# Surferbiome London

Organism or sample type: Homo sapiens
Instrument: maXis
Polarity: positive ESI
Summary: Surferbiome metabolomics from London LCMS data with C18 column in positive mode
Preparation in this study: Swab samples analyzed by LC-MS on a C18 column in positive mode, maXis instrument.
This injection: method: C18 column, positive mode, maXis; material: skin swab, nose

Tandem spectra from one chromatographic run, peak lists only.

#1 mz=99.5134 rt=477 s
97.012(53)
99.514(100)

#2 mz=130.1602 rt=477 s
86.095(4)
91.996(5)
94.064(6)
103.047(3)
115.885(2)
115.966(4)
125.960(5)
130.161(100)

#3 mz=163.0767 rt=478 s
77.907(15)
105.034(63)
108.061(12)
134.963(21)
135.086(26)
143.960(18)
163.079(100)

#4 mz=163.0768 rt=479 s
98.964(34)
102.956(25)
105.032(83)
105.052(22)
106.041(24)
119.086(32)
135.977(14)
143.965(24)
163.080(100)

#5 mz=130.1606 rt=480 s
83.088(5)
89.115(6)
106.872(3)
106.934(5)
107.001(3)
110.977(4)
111.023(7)
112.111(6)
119.073(2)
130.161(100)

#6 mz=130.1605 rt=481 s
84.047(4)
86.103(1)
97.008(4)
116.972(9)
118.909(7)
130.160(100)

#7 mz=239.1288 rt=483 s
105.035(38)
117.090(27)
117.959(9)
123.045(16)
123.083(12)
131.068(15)
139.114(11)
153.097(7)
163.075(100)
163.105(11)
164.081(12)
193.122(10)
194.104(10)
203.025(10)
222.200(9)
223.119(5)

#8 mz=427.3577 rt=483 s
121.099(53)
125.062(40)
135.118(36)
136.966(33)
143.088(47)
171.103(51)
189.170(45)
191.182(63)
193.119(38)
203.184(100)
205.200(53)
206.175(33)
207.176(43)
214.970(36)
215.177(34)
219.138(40)
219.179(42)
272.241(45)
286.191(35)
366.868(39)
369.198(33)
391.354(64)
392.341(38)
411.362(33)
425.289(56)
425.345(64)
425.376(39)
427.359(82)

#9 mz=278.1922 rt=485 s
83.091(8)
95.085(7)
96.037(7)
107.088(9)
117.077(16)
118.089(7)
123.118(7)
135.119(11)
137.099(7)
139.113(6)
143.079(7)
149.134(11)
155.090(13)
156.088(7)
158.116(7)
175.152(12)
199.172(6)
200.997(7)
205.158(6)
225.182(7)
229.980(8)
233.134(15)
241.254(9)
243.163(8)
245.222(6)
267.269(8)
275.284(6)
278.192(100)

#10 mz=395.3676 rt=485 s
81.071(56)
95.054(48)
105.067(46)
109.103(54)
133.076(46)
147.119(71)
151.096(50)
155.010(43)
165.161(46)
174.983(46)
175.144(44)
183.214(54)
185.116(45)
196.123(47)
214.168(48)
234.092(46)
236.241(44)
253.199(81)
258.138(46)
271.173(43)
297.280(57)
329.331(47)
333.826(77)
337.107(46)
376.352(45)
377.330(100)
378.338(46)
387.260(49)

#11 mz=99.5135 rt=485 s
75.481(10)
99.512(100)

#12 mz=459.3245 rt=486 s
81.068(12)
137.143(7)
149.098(6)
149.139(10)
151.095(6)
153.052(10)
191.108(6)
205.189(6)
207.130(6)
207.208(6)
234.744(6)
243.135(6)
268.278(6)
329.237(6)
349.270(8)
363.295(6)
379.334(6)
383.315(7)
383.891(6)
389.477(7)
415.390(7)
423.355(8)
439.377(6)
440.341(8)
440.768(7)
457.308(13)
457.370(16)
459.326(100)

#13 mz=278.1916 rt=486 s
81.078(29)
91.058(36)
95.085(26)
103.138(21)
105.067(17)
117.068(39)
121.106(25)
141.072(12)
148.976(14)
149.025(16)
153.093(23)
154.100(19)
155.084(27)
165.060(22)
169.156(14)
177.075(17)
178.079(21)
191.088(29)
192.088(18)
192.154(27)
193.103(23)
218.115(21)
219.135(11)
221.149(20)
222.141(6)
233.128(40)
268.024(21)
278.192(100)

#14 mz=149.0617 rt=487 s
92.957(8)
98.960(9)
105.033(22)
106.051(9)
115.964(9)
116.972(7)
126.968(6)
130.950(6)
149.062(100)

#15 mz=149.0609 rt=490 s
104.085(9)
105.034(40)
136.861(13)
149.061(100)

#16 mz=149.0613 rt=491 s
91.107(5)
93.968(1)
95.940(5)
97.956(4)
105.036(12)
115.964(5)
116.972(4)
121.115(6)
126.970(4)
135.831(4)
136.000(3)
142.151(1)
149.062(100)

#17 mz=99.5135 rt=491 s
88.004(80)
98.003(56)
99.512(100)

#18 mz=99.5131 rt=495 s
97.010(100)
99.516(98)

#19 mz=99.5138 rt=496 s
75.387(54)
88.506(49)
99.513(100)

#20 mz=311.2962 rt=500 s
80.095(43)
82.080(40)
95.101(47)
113.136(40)
120.833(45)
125.093(40)
129.091(42)
139.113(39)
139.991(76)
149.105(45)
149.136(41)
167.143(85)
171.141(41)
181.159(45)
181.193(44)
185.147(40)
195.177(100)
205.198(46)
206.207(40)
209.190(40)
257.200(83)
265.783(55)
269.281(41)
275.270(82)
276.275(91)
293.286(78)
299.158(43)
311.296(75)

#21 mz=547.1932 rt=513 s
117.092(4)
233.079(27)
233.129(4)
234.082(7)
291.159(5)
310.190(4)
328.886(4)
337.105(100)
337.144(7)
338.108(23)
498.651(4)
511.409(4)
537.372(4)
545.430(6)

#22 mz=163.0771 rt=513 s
105.036(100)
114.953(25)
116.957(29)
116.972(26)
117.054(23)
119.973(31)
129.064(20)
144.959(35)
146.057(28)
163.076(59)

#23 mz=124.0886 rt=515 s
100.031(17)
105.961(15)
110.106(13)
124.090(100)

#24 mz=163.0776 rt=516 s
95.087(28)
98.964(15)
105.034(52)
109.985(3)
125.991(3)
144.966(23)
163.079(100)

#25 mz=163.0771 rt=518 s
105.035(18)
114.954(6)
117.961(29)
126.968(28)
143.975(11)
154.990(20)
163.078(100)

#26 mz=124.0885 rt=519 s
82.974(11)
84.913(1)
106.142(7)
107.960(6)
124.088(100)

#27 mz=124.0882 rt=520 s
83.100(2)
95.050(9)
107.026(4)
108.053(6)
124.089(100)

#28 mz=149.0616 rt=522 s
105.036(32)
105.061(13)
116.970(4)
135.100(11)
149.061(100)

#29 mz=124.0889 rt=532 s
84.045(6)
87.922(8)
121.978(4)
122.053(8)
124.088(100)

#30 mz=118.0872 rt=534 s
80.997(16)
89.861(11)
93.958(2)
118.087(100)

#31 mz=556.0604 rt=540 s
87.044(23)
108.088(46)
115.076(38)
117.092(100)
118.095(16)
137.110(27)
142.938(20)
158.127(17)
166.128(52)
175.134(87)
176.133(21)
186.123(16)
195.150(16)
195.808(18)
206.139(16)
214.136(16)
233.176(72)
242.285(14)
262.196(15)
291.215(31)
340.248(15)
349.256(17)
371.242(14)
389.254(32)
425.304(17)
445.283(14)
447.293(17)
505.329(33)

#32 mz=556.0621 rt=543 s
81.031(47)
87.046(33)
99.082(73)
101.097(57)
108.087(69)
115.076(100)
117.092(89)
133.088(34)
137.107(61)
142.938(50)
157.121(33)
159.110(33)
166.128(70)
175.136(54)
186.125(70)
233.175(90)
244.170(48)
264.171(34)
264.268(34)
283.281(34)
291.219(66)
299.163(33)
301.174(49)
367.265(46)
387.776(36)
447.300(90)
510.879(39)
553.430(35)

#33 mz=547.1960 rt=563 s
112.059(6)
124.087(5)
128.037(5)
135.104(5)
158.998(5)
181.794(5)
196.132(5)
223.135(4)
229.140(6)
233.080(16)
237.208(4)
251.126(4)
260.142(5)
274.895(6)
275.047(4)
284.312(4)
298.364(5)
310.174(4)
337.031(5)
337.107(100)
338.108(16)
339.305(7)
365.143(5)
366.127(5)
381.908(4)
447.324(5)
449.294(5)
545.417(8)

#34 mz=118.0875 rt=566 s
81.621(12)
82.706(12)
93.639(9)
99.622(2)
105.340(13)
112.629(2)
116.019(13)
118.088(100)

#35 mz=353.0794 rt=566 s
135.056(7)
147.947(10)
183.074(7)
235.170(10)
267.022(9)
278.064(9)
292.987(4)
300.104(6)
310.208(8)
323.248(7)
325.030(5)
331.310(5)
334.211(7)
334.273(6)
335.306(6)
336.257(8)
344.180(8)
351.051(10)
351.169(10)
351.216(100)
353.081(12)

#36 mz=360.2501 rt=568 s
105.024(5)
105.055(21)
105.089(5)
106.058(5)
123.148(5)
140.957(6)
149.131(6)
155.145(5)
163.016(5)
163.108(100)
163.136(6)
164.111(10)
207.178(4)
319.279(5)
337.996(4)
343.206(5)
343.243(5)

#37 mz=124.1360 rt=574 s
100.878(1)
104.030(7)
121.023(6)
124.136(100)

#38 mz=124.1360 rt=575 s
83.063(5)
84.074(3)
105.998(4)
106.121(4)
107.127(12)
108.125(5)
124.135(100)

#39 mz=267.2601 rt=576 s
95.125(4)
99.028(5)
108.895(5)
120.126(8)
162.198(5)
188.164(6)
196.000(7)
207.215(7)
209.215(8)
224.198(4)
249.249(10)
250.255(5)
251.262(4)
253.128(8)
267.262(100)

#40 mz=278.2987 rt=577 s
101.038(10)
101.102(10)
103.095(11)
105.109(12)
106.116(9)
115.098(8)
117.117(24)
141.117(12)
155.146(11)
156.150(9)
166.798(8)
170.039(12)
178.144(15)
179.154(20)
189.145(9)
191.162(29)
192.172(9)
193.171(8)
203.163(11)
204.170(10)
205.217(9)
207.184(11)
218.186(12)
232.172(11)
233.221(40)
255.163(9)
256.098(9)
278.298(100)

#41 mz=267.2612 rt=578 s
155.104(10)
178.097(11)
187.946(10)
199.175(8)
223.181(7)
237.755(3)
248.898(2)
249.244(13)
249.808(3)
250.242(7)
251.281(6)
252.285(8)
255.824(5)
265.295(7)
267.261(100)

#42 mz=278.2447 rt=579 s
105.094(7)
108.926(6)
129.100(6)
149.053(6)
151.177(5)
155.113(4)
165.084(3)
166.166(3)
174.158(6)
178.113(2)
180.130(5)
191.124(10)
194.105(7)
194.150(7)
202.113(9)
203.183(6)
205.146(7)
207.164(7)
218.152(10)
219.157(5)
221.047(8)
222.059(3)
233.179(26)
234.180(4)
239.192(6)
255.715(4)
273.946(2)
278.246(100)

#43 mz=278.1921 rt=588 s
87.042(10)
91.055(18)
105.073(23)
105.087(8)
107.970(12)
117.068(10)
118.073(11)
133.175(8)
141.067(8)
155.088(11)
178.081(11)
179.089(15)
180.087(9)
181.089(8)
189.064(9)
190.079(9)
191.090(23)
192.096(11)
204.091(8)
205.102(10)
207.127(10)
218.106(10)
224.023(8)
233.135(16)
234.154(11)
254.060(8)
256.060(11)
278.192(100)

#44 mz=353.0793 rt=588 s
103.076(23)
123.944(9)
185.067(22)
190.897(16)
197.780(9)
199.029(18)
201.823(11)
205.084(22)
217.927(29)
219.255(5)
230.140(28)
236.171(17)
248.232(28)
261.966(32)
283.136(18)
285.133(22)
319.193(16)
333.203(18)
333.285(20)
335.215(22)
335.754(20)
345.753(18)
351.148(22)
351.217(100)
353.078(44)

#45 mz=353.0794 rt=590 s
81.073(9)
95.062(14)
116.946(7)
139.058(12)
140.111(8)
142.994(12)
147.015(10)
160.097(10)
187.120(10)
193.125(14)
195.886(11)
211.181(7)
216.925(9)
219.059(13)
225.134(13)
231.124(11)
239.147(12)
252.169(9)
266.156(7)
295.149(10)
327.375(13)
335.183(7)
336.224(8)
351.082(11)
351.121(9)
351.181(13)
351.217(100)
353.079(48)

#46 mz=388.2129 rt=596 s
150.934(63)
163.079(100)
164.078(40)
220.872(48)
221.138(88)
222.868(32)
234.896(68)
241.020(89)
243.055(58)
261.108(69)
265.152(54)
283.699(27)
284.161(82)
309.205(15)
321.111(67)
340.840(67)
341.200(41)
349.270(38)
352.331(27)
366.230(54)
369.322(49)
371.223(26)
372.246(49)
386.305(64)
388.211(52)

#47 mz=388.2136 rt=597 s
122.922(49)
125.096(30)
163.073(100)
164.083(25)
218.847(42)
221.155(46)
221.919(33)
235.054(35)
252.175(25)
252.889(57)
261.908(30)
283.179(43)
317.987(45)
320.869(28)
321.981(55)
322.876(25)
325.224(27)
340.778(25)
343.160(31)
344.136(39)
350.348(12)
371.215(43)
371.241(12)
373.247(34)
385.966(21)
386.185(38)
386.278(38)

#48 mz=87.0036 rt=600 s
77.001(21)
78.004(23)
79.019(16)
81.939(23)
87.003(100)
